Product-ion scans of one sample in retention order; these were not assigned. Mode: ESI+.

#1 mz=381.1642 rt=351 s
381.169 = 999
379.236 = 21
379.193 = 28
363.295 = 30
361.722 = 35
361.232 = 23
334.090 = 32
333.196 = 38
321.202 = 34
320.324 = 32
319.235 = 31
282.273 = 27
279.039 = 36
265.183 = 30
255.231 = 24
223.029 = 29
215.067 = 35
212.231 = 28
212.208 = 36
211.203 = 25
209.085 = 42
205.093 = 22
173.132 = 32
171.002 = 25
153.119 = 31
123.981 = 21
119.047 = 24
95.088 = 27

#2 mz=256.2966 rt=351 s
256.300 = 999
240.265 = 98
238.236 = 98
237.233 = 92
237.211 = 102
233.036 = 112
220.217 = 108
219.212 = 131
214.248 = 94
185.101 = 79
171.137 = 90
163.148 = 102
160.959 = 71
159.139 = 92
157.132 = 106
140.113 = 118
138.130 = 110
135.126 = 82
127.152 = 79
122.102 = 106
114.092 = 106
113.133 = 130
109.099 = 98
99.079 = 104
98.974 = 106
97.094 = 84
87.045 = 79
83.079 = 112

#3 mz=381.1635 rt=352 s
379.254 = 999
379.210 = 550
371.205 = 420
364.328 = 659
360.259 = 540
360.176 = 530
359.696 = 500
347.155 = 400
341.218 = 420
340.175 = 490
339.822 = 400
336.200 = 470
327.160 = 550
322.165 = 650
321.198 = 410
317.166 = 520
315.198 = 520
256.227 = 500
255.247 = 420
233.164 = 520
211.208 = 450
209.068 = 610
193.197 = 570
189.094 = 570
179.101 = 620
138.132 = 719
123.076 = 490
107.084 = 430

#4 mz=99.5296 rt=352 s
97.004 = 865
88.027 = 940
77.998 = 999

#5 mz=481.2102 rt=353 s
481.213 = 999
479.350 = 129
456.211 = 164
443.207 = 189
440.757 = 110
439.188 = 115
437.200 = 150
421.207 = 136
419.269 = 223
401.263 = 559
375.240 = 186
357.227 = 320
331.216 = 108
315.015 = 110
313.202 = 152
288.199 = 111
287.184 = 168
270.197 = 113
269.176 = 230
249.222 = 110
244.165 = 133
243.164 = 285
242.150 = 166
241.145 = 143
230.960 = 111
226.156 = 106
225.152 = 256
188.051 = 122

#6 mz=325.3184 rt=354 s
325.321 = 999
323.360 = 27
323.217 = 30
309.182 = 30
307.309 = 27
307.261 = 33
297.288 = 25
290.257 = 32
282.320 = 25
281.294 = 101
280.948 = 32
254.234 = 32
251.143 = 34
228.120 = 32
212.121 = 30
211.154 = 49
197.985 = 39
195.152 = 28
191.177 = 35
185.025 = 34
151.111 = 52
149.133 = 28
147.156 = 30
147.113 = 24
135.113 = 28
121.065 = 33
97.098 = 40
91.055 = 33

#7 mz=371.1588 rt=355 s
371.163 = 999
369.283 = 72
369.168 = 95
354.357 = 75
347.195 = 81
346.219 = 135
336.315 = 86
334.305 = 72
328.190 = 153
311.176 = 75
310.308 = 88
308.296 = 88
282.283 = 175
282.245 = 75
281.250 = 102
268.260 = 119
262.171 = 81
261.115 = 80
255.228 = 109
225.130 = 91
213.186 = 75
201.136 = 75
186.218 = 105
173.035 = 88
163.077 = 72
160.954 = 80
142.936 = 86
136.919 = 75

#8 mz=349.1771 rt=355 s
347.311 = 484
347.226 = 870
347.170 = 741
333.207 = 532
331.180 = 903
313.159 = 822
299.302 = 790
289.153 = 999
270.250 = 693
267.232 = 741
239.137 = 838
224.071 = 983
213.163 = 886
205.133 = 806
191.136 = 693
172.933 = 999
165.089 = 725
164.113 = 903
151.099 = 854
146.072 = 661

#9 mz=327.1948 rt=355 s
325.321 = 999
325.267 = 245
325.238 = 918
310.323 = 235
297.154 = 217
289.149 = 272
286.196 = 177
285.264 = 190
282.280 = 367
281.285 = 173
229.098 = 184
228.099 = 248
227.066 = 194
219.226 = 207
218.102 = 272
207.179 = 235
203.072 = 238
177.027 = 173
171.011 = 211
159.122 = 173
153.065 = 241
149.131 = 214
149.048 = 190
139.110 = 214
114.137 = 173
111.079 = 194
110.106 = 184
91.049 = 173

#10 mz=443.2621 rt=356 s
437.154 = 87
416.181 = 101
409.774 = 129
405.169 = 98
401.158 = 93
381.152 = 205
368.778 = 117
364.318 = 424
363.312 = 999
363.254 = 101
363.159 = 129
347.207 = 115
317.304 = 85
314.199 = 88
314.174 = 90
291.248 = 87
291.193 = 101
279.092 = 102
196.125 = 91
195.118 = 372
190.111 = 93
153.091 = 99
135.091 = 93
133.081 = 199
126.086 = 93
117.060 = 102
97.100 = 98
89.055 = 159

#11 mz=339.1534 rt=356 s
339.157 = 999
337.097 = 144
323.184 = 68
319.192 = 109
313.250 = 92
303.150 = 66
297.294 = 74
296.294 = 459
282.109 = 111
280.127 = 42
279.122 = 94
247.168 = 118
234.019 = 175
211.207 = 267
209.159 = 111
206.160 = 151
147.139 = 90
147.081 = 77
142.940 = 354
111.112 = 151
97.100 = 90
81.072 = 96

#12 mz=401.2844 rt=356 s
401.290 = 999
399.363 = 194
399.265 = 153
399.180 = 66
385.169 = 39
382.186 = 40
380.220 = 42
364.175 = 51
360.176 = 45
340.171 = 42
319.277 = 70
297.299 = 63
296.294 = 269
295.920 = 51
291.153 = 41
285.109 = 43
281.250 = 42
246.968 = 40
239.237 = 72
222.129 = 38
209.186 = 53
193.014 = 57
184.095 = 59
171.101 = 47
151.098 = 42
118.085 = 48
109.099 = 51
104.007 = 42

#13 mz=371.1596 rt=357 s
371.160 = 999
369.329 = 72
369.252 = 72
369.169 = 173
353.270 = 72
346.210 = 120
345.219 = 61
337.683 = 79
337.314 = 85
330.651 = 67
330.195 = 78
329.212 = 75
328.207 = 139
327.211 = 70
323.284 = 77
311.186 = 71
282.293 = 82
282.257 = 61
280.267 = 91
270.271 = 120
245.089 = 71
243.062 = 79
225.111 = 71
191.048 = 84
183.110 = 67
175.107 = 91
159.089 = 60
129.088 = 63

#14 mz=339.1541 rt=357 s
339.156 = 999
337.263 = 55
337.227 = 158
337.193 = 66
337.100 = 246
332.249 = 113
313.155 = 98
297.291 = 96
296.292 = 228
277.174 = 82
275.252 = 92
258.056 = 111
245.076 = 101
237.101 = 103
235.996 = 78
211.212 = 195
211.128 = 84
209.157 = 117
208.177 = 121
190.133 = 115
188.955 = 41
187.123 = 76
186.226 = 66
155.140 = 86
153.925 = 33
142.938 = 287
141.126 = 96
83.081 = 144

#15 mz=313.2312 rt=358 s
313.236 = 999
311.358 = 139
296.293 = 171
295.215 = 58
294.135 = 251
293.204 = 95
277.210 = 102
271.297 = 117
268.117 = 179
267.778 = 55
263.070 = 146
260.106 = 215
255.235 = 168
254.233 = 160
252.244 = 168
210.876 = 62
206.232 = 91
151.194 = 179
149.060 = 193
106.087 = 233
98.986 = 204

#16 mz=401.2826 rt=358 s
399.277 = 369
361.195 = 272
359.153 = 233
352.206 = 310
350.173 = 262
322.304 = 228
321.137 = 296
307.158 = 276
300.180 = 262
297.296 = 645
296.292 = 999
285.849 = 228
283.207 = 242
281.244 = 606
227.141 = 262
198.057 = 228
191.040 = 262
177.127 = 257
169.193 = 238
166.057 = 276
151.123 = 262
151.098 = 432
148.982 = 281
135.124 = 325
127.072 = 340
121.108 = 349
99.042 = 276
87.044 = 242

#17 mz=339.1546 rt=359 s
339.157 = 999
337.221 = 127
337.097 = 270
324.158 = 92
322.290 = 87
321.301 = 92
321.205 = 76
309.286 = 129
309.083 = 88
307.668 = 90
299.181 = 80
296.287 = 327
280.230 = 88
270.145 = 102
263.170 = 71
233.112 = 87
231.174 = 87
217.086 = 78
211.197 = 83
199.036 = 83
193.200 = 107
191.125 = 112
155.150 = 115
143.936 = 103
142.938 = 377
114.978 = 80
114.097 = 100
113.091 = 85

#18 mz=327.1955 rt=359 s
327.195 = 999
325.323 = 602
319.683 = 340
310.309 = 247
307.249 = 288
307.151 = 314
289.147 = 731
285.277 = 283
283.116 = 232
282.290 = 283
269.115 = 309
268.262 = 433
268.104 = 335
267.153 = 340
233.085 = 237
227.071 = 273
223.070 = 232
211.206 = 258
195.038 = 252
189.157 = 232
185.025 = 268
179.085 = 278
145.176 = 252
141.005 = 293
128.153 = 283
128.074 = 293
109.097 = 268
91.053 = 319

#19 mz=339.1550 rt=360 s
339.157 = 999
337.232 = 186
337.204 = 82
337.110 = 156
326.976 = 159
313.127 = 68
311.224 = 74
311.130 = 123
309.174 = 186
296.334 = 172
296.291 = 383
269.115 = 159
237.153 = 120
211.206 = 129
201.122 = 110
194.177 = 110
167.007 = 131
155.144 = 115
142.939 = 378
123.116 = 66
95.095 = 41
95.079 = 134

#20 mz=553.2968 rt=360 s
551.562 = 31
551.319 = 44
523.273 = 27
488.237 = 43
475.348 = 72
474.347 = 242
473.343 = 999
451.221 = 26
438.232 = 31
437.241 = 26
429.315 = 110
420.153 = 28
403.162 = 27
395.242 = 27
389.269 = 35
337.229 = 29
295.129 = 31
289.159 = 30
249.143 = 28
243.102 = 31
233.060 = 26
210.091 = 37
207.098 = 33
189.042 = 26
165.134 = 31
164.126 = 33
135.101 = 30
133.089 = 32

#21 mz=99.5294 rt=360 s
96.871 = 72
91.026 = 578
88.023 = 782
88.004 = 746
82.014 = 999

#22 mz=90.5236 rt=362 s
88.092 = 138
88.022 = 999
88.004 = 536
79.018 = 455
78.994 = 520

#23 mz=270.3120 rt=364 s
270.314 = 999
254.224 = 49
253.218 = 53
251.203 = 56
237.162 = 65
224.209 = 83
223.208 = 59
215.155 = 50
205.197 = 117
203.143 = 61
195.177 = 61
192.893 = 93
171.135 = 72
156.146 = 62
155.143 = 116
151.148 = 60
151.113 = 50
137.123 = 51
134.046 = 90
131.110 = 71
123.079 = 73
121.101 = 80
109.099 = 70
99.083 = 51
97.063 = 67
91.977 = 61
85.100 = 120
81.081 = 54

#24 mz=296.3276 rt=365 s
296.331 = 999
294.242 = 51
282.133 = 59
279.119 = 43
277.218 = 111
266.159 = 64
251.193 = 46
249.222 = 65
241.126 = 74
224.133 = 44
209.160 = 31
209.131 = 58
184.098 = 47
179.176 = 55
166.072 = 78
158.189 = 92
107.061 = 78
95.087 = 59

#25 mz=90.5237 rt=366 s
88.022 = 999
87.997 = 500
79.021 = 601
76.515 = 686

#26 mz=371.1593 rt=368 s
371.163 = 999
369.282 = 289
369.240 = 199
369.181 = 293
368.140 = 252
355.323 = 195
354.201 = 210
353.263 = 304
346.214 = 203
333.207 = 199
333.143 = 330
329.677 = 195
328.209 = 214
324.326 = 188
314.707 = 222
313.021 = 214
277.091 = 222
268.262 = 413
263.073 = 203
262.219 = 199
261.217 = 992
246.130 = 207
187.096 = 180
159.109 = 229
129.052 = 192
127.152 = 203
107.065 = 218
100.886 = 214

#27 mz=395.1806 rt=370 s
395.182 = 999
378.324 = 36
357.197 = 43
356.229 = 39
353.162 = 32
343.991 = 43
339.195 = 36
327.224 = 31
313.250 = 34
312.264 = 36
311.261 = 39
308.181 = 30
281.130 = 50
263.131 = 36
263.076 = 30
242.106 = 46
235.091 = 38
161.121 = 40
158.998 = 31
158.098 = 43
151.113 = 39
145.104 = 45
135.110 = 39
133.084 = 30
121.095 = 44
95.087 = 32
85.064 = 30
82.945 = 32

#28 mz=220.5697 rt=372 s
215.023 = 440
209.065 = 999
208.249 = 136
208.068 = 114
203.100 = 242
200.062 = 286
198.015 = 180
197.014 = 128
187.121 = 282
185.082 = 202
180.000 = 255
179.002 = 458
175.107 = 70
171.121 = 273
164.077 = 290
163.078 = 246
161.097 = 642
160.984 = 176
148.085 = 216
143.085 = 172
139.984 = 123
105.033 = 546
89.057 = 202

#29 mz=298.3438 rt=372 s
298.346 = 999
296.334 = 117
291.819 = 42
282.250 = 57
281.213 = 78
279.102 = 62
270.318 = 66
266.097 = 85
261.213 = 59
257.238 = 45
257.145 = 38
251.240 = 59
247.237 = 61
243.136 = 50
240.240 = 56
231.057 = 65
225.022 = 39
192.188 = 42
187.224 = 77
175.149 = 50
158.191 = 65
155.105 = 36
154.063 = 58
153.173 = 47
149.089 = 52
133.963 = 78
111.114 = 93
97.096 = 71

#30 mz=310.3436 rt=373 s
310.347 = 999
308.335 = 108
294.200 = 24
294.176 = 25
292.166 = 36
291.176 = 23
279.169 = 31
276.233 = 32
271.160 = 25
270.328 = 25
269.262 = 28
251.275 = 29
243.068 = 35
219.179 = 23
215.053 = 36
213.038 = 24
209.229 = 34
200.113 = 48
188.064 = 35
186.101 = 26
169.066 = 35
151.128 = 32
147.115 = 29
139.142 = 24
112.122 = 34
111.121 = 48
109.099 = 29
97.102 = 101

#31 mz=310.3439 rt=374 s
310.346 = 999
308.328 = 200
289.186 = 141
269.706 = 119
258.785 = 128
248.117 = 107
243.934 = 107
239.118 = 92
236.216 = 87
219.170 = 117
198.023 = 94
193.122 = 85
178.997 = 117
177.125 = 96
155.177 = 136
155.107 = 102
153.123 = 117
141.161 = 109
139.111 = 98
136.083 = 85
135.084 = 121
135.044 = 107
127.150 = 128
123.078 = 126
111.114 = 224
109.099 = 121
97.100 = 117
90.994 = 98

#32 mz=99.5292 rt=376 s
98.000 = 999
97.028 = 898
96.992 = 869
88.020 = 854

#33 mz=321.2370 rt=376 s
321.236 = 999
319.362 = 30
319.220 = 118
319.174 = 58
303.222 = 125
297.177 = 92
297.101 = 116
281.244 = 142
269.144 = 129
264.237 = 97
263.147 = 73
243.132 = 95
219.181 = 120
193.166 = 99
167.030 = 125
145.097 = 80
123.116 = 107
121.095 = 135
114.839 = 56
98.103 = 95
97.110 = 142
95.087 = 120
95.048 = 110

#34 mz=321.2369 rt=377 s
321.240 = 999
319.662 = 24
319.242 = 84
319.217 = 55
311.168 = 76
307.667 = 81
303.237 = 92
290.267 = 74
281.240 = 62
263.244 = 108
251.076 = 82
245.213 = 89
233.118 = 79
231.086 = 84
227.095 = 84
227.056 = 59
191.094 = 37
189.127 = 25
177.162 = 66
169.159 = 74
127.127 = 76
123.114 = 66

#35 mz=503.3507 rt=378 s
503.355 = 999
501.249 = 99
500.972 = 69
500.956 = 56
492.786 = 46
491.673 = 48
484.270 = 70
471.384 = 49
467.314 = 46
421.300 = 49
416.193 = 46
397.170 = 50
385.239 = 53
379.159 = 52
375.219 = 54
374.283 = 47
361.166 = 47
332.684 = 50
329.179 = 50
283.261 = 114
281.131 = 46
259.176 = 53
258.996 = 48
249.165 = 51
232.126 = 54
231.127 = 48
218.072 = 49
131.069 = 46

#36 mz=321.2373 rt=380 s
319.246 = 826
319.210 = 518
309.199 = 678
305.264 = 752
304.239 = 345
303.236 = 506
281.236 = 728
279.185 = 789
278.803 = 148
263.238 = 604
245.120 = 493
225.126 = 506
219.214 = 222
207.167 = 567
172.097 = 555
163.146 = 370
162.970 = 999
160.107 = 740
159.046 = 382
157.119 = 641
151.111 = 506
138.863 = 654
123.109 = 580
97.116 = 617
97.094 = 234
95.083 = 567
79.908 = 543

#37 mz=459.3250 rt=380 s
459.326 = 640
457.344 = 48
457.220 = 999
456.743 = 48
448.803 = 52
448.316 = 55
435.221 = 43
428.686 = 48
422.298 = 41
404.174 = 41
379.148 = 41
377.327 = 75
377.268 = 46
373.206 = 39
351.213 = 91
338.225 = 54
338.166 = 43
321.005 = 49
313.138 = 42
274.196 = 52
261.224 = 46
238.138 = 40
195.120 = 75
167.146 = 43
155.102 = 45
142.957 = 44
135.117 = 48
107.084 = 46

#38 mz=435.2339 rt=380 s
435.234 = 214
433.728 = 46
433.334 = 57
433.287 = 50
433.256 = 52
413.927 = 45
402.008 = 80
396.183 = 47
395.184 = 103
392.145 = 51
390.680 = 48
387.187 = 53
366.146 = 48
357.294 = 89
356.285 = 436
355.280 = 999
349.170 = 45
338.173 = 44
337.179 = 49
334.149 = 56
283.157 = 44
277.171 = 61
177.114 = 46
158.961 = 76
157.102 = 46
156.068 = 47
142.933 = 54
133.084 = 48

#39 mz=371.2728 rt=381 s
369.355 = 999
351.205 = 224
348.696 = 271
342.230 = 284
342.204 = 202
342.146 = 228
341.700 = 202
341.193 = 211
335.176 = 211
331.064 = 241
329.199 = 349
321.070 = 310
300.671 = 202
296.139 = 258
287.113 = 237
283.260 = 525
263.226 = 241
263.081 = 276
251.171 = 241
243.127 = 233
221.877 = 211
217.195 = 267
169.154 = 245
169.128 = 207
167.141 = 215
155.103 = 245
137.095 = 202
97.098 = 233

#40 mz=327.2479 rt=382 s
327.250 = 999
315.679 = 88
315.174 = 111
312.258 = 97
310.306 = 105
298.186 = 126
286.283 = 99
286.085 = 88
280.264 = 103
275.149 = 86
263.237 = 118
255.132 = 97
253.216 = 88
247.172 = 80
246.225 = 105
245.242 = 78
237.098 = 90
235.202 = 88
196.205 = 84
175.152 = 97
170.151 = 130
168.110 = 88
158.046 = 101
152.147 = 86
133.103 = 99
127.038 = 90
123.118 = 105
109.118 = 80

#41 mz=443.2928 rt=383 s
443.295 = 999
441.763 = 91
441.257 = 138
437.895 = 49
409.361 = 48
409.275 = 46
365.128 = 46
340.153 = 51
338.767 = 54
338.257 = 66
333.189 = 59
324.330 = 46
302.180 = 57
286.189 = 48
245.146 = 206
243.978 = 58
229.152 = 52
204.182 = 45
203.182 = 75
203.099 = 50
202.184 = 49
189.163 = 45
185.133 = 51
149.135 = 56
121.102 = 50
99.115 = 49
90.977 = 56
89.059 = 52

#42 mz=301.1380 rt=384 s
301.140 = 999
299.360 = 79
299.253 = 43
298.118 = 16
293.197 = 45
293.160 = 18
283.277 = 52
282.316 = 46
282.275 = 38
275.147 = 94
268.149 = 40
264.237 = 41
261.246 = 80
261.002 = 51
257.132 = 55
248.092 = 43
247.181 = 69
241.222 = 27
239.129 = 66
227.912 = 56
212.144 = 27
209.131 = 30
209.088 = 47
201.122 = 46
162.935 = 55
90.059 = 46

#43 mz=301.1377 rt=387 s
301.141 = 999
299.346 = 248
299.247 = 109
299.161 = 118
297.174 = 75
293.191 = 60
285.234 = 61
275.155 = 105
270.122 = 70
247.234 = 104
242.138 = 68
241.225 = 58
227.057 = 77
213.198 = 81
209.048 = 67
197.050 = 79
185.149 = 70
177.159 = 97
173.137 = 82
155.142 = 93
129.124 = 114
125.112 = 67
122.102 = 86
121.099 = 160
107.086 = 121
101.056 = 95
97.098 = 100
96.087 = 98

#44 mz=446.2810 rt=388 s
446.285 = 999
444.330 = 17
444.265 = 17
443.774 = 18
435.301 = 19
426.245 = 22
411.339 = 24
403.274 = 19
402.251 = 18
385.673 = 18
364.183 = 22
362.237 = 18
283.223 = 18
272.870 = 17
265.160 = 19
261.207 = 20
259.111 = 17
245.157 = 21
241.074 = 23
221.015 = 19
214.146 = 22
182.981 = 22
177.118 = 18
154.926 = 17
152.083 = 25
98.982 = 22
89.059 = 19
85.066 = 18

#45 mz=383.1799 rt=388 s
383.185 = 999
381.289 = 135
381.199 = 52
374.799 = 55
367.361 = 61
359.289 = 55
359.220 = 180
356.187 = 64
340.167 = 51
338.675 = 64
325.332 = 87
324.327 = 524
323.259 = 92
304.232 = 54
301.102 = 72
296.283 = 65
284.256 = 60
283.264 = 53
239.091 = 62
233.237 = 61
233.109 = 83
219.105 = 61
187.025 = 64
152.958 = 66
142.938 = 106
133.102 = 66
127.150 = 62
99.111 = 75

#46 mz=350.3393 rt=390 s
350.339 = 999
348.247 = 74
333.316 = 71
331.005 = 74
326.203 = 74
322.361 = 74
322.313 = 78
321.311 = 105
321.276 = 70
315.053 = 75
310.197 = 84
305.166 = 65
302.218 = 90
294.289 = 80
289.681 = 90
277.187 = 89
259.166 = 81
254.249 = 80
246.071 = 65
242.131 = 75
233.124 = 91
227.056 = 75
171.113 = 83
167.102 = 64
165.158 = 65
142.132 = 64
135.117 = 70
109.097 = 87

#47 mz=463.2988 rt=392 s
463.301 = 999
461.268 = 58
461.217 = 84
460.741 = 39
460.237 = 90
443.367 = 58
431.157 = 43
415.273 = 49
415.171 = 42
400.285 = 46
385.288 = 40
379.161 = 40
378.189 = 40
377.207 = 46
373.220 = 46
371.105 = 54
351.197 = 72
337.120 = 43
326.124 = 48
261.178 = 43
210.113 = 47
198.906 = 40
189.036 = 43
188.099 = 44
175.146 = 43
173.132 = 40
171.066 = 43
156.073 = 40

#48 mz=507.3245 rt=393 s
507.328 = 999
505.811 = 53
505.739 = 57
505.339 = 61
505.263 = 99
504.767 = 100
493.466 = 58
491.271 = 57
476.817 = 79
475.315 = 94
475.254 = 55
462.263 = 53
429.315 = 51
428.994 = 51
424.230 = 54
421.226 = 59
418.250 = 57
391.227 = 65
381.175 = 52
339.209 = 57
320.231 = 51
279.045 = 57
254.147 = 55
190.097 = 51
187.161 = 57
182.048 = 66
117.086 = 62
111.114 = 52

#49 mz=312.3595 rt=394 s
312.361 = 999
310.670 = 20
310.342 = 200
299.694 = 17
299.057 = 13
284.135 = 13
272.850 = 17
271.336 = 11
271.143 = 12
253.190 = 11
245.064 = 16
241.188 = 10
223.174 = 20
218.193 = 14
212.170 = 18
165.160 = 20
157.124 = 19
149.130 = 12
147.060 = 23
144.084 = 16
125.089 = 23
121.106 = 19
113.131 = 19

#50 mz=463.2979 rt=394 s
463.301 = 999
461.265 = 73
461.132 = 59
448.166 = 73
431.773 = 66
422.190 = 85
421.999 = 59
421.200 = 116
415.185 = 75
409.669 = 65
397.179 = 101
373.205 = 64
359.242 = 100
341.240 = 95
333.257 = 64
272.081 = 61
265.075 = 60
252.184 = 58
250.137 = 61
239.229 = 64
219.049 = 59
210.114 = 59
181.168 = 58
163.113 = 58
142.933 = 70
113.125 = 66
111.040 = 64
109.024 = 61

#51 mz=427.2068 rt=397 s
427.211 = 999
425.293 = 16
424.771 = 17
420.288 = 21
411.258 = 16
409.291 = 18
405.218 = 17
387.222 = 42
384.185 = 16
347.250 = 31
343.055 = 16
339.686 = 24
333.025 = 17
329.186 = 17
325.381 = 19
325.329 = 56
324.324 = 97
309.278 = 20
267.260 = 16
219.170 = 17
179.994 = 23
177.109 = 19
148.992 = 16
146.101 = 22
144.934 = 17
142.939 = 43
133.083 = 19
99.040 = 21

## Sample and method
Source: Homo sapiens
Instrument: maXis
Time: 4 months after first collection (Time2)
Extract: ethanol-water (1:1)
Method: maXis Impact, ESI positive
Material: hand skin swab
Data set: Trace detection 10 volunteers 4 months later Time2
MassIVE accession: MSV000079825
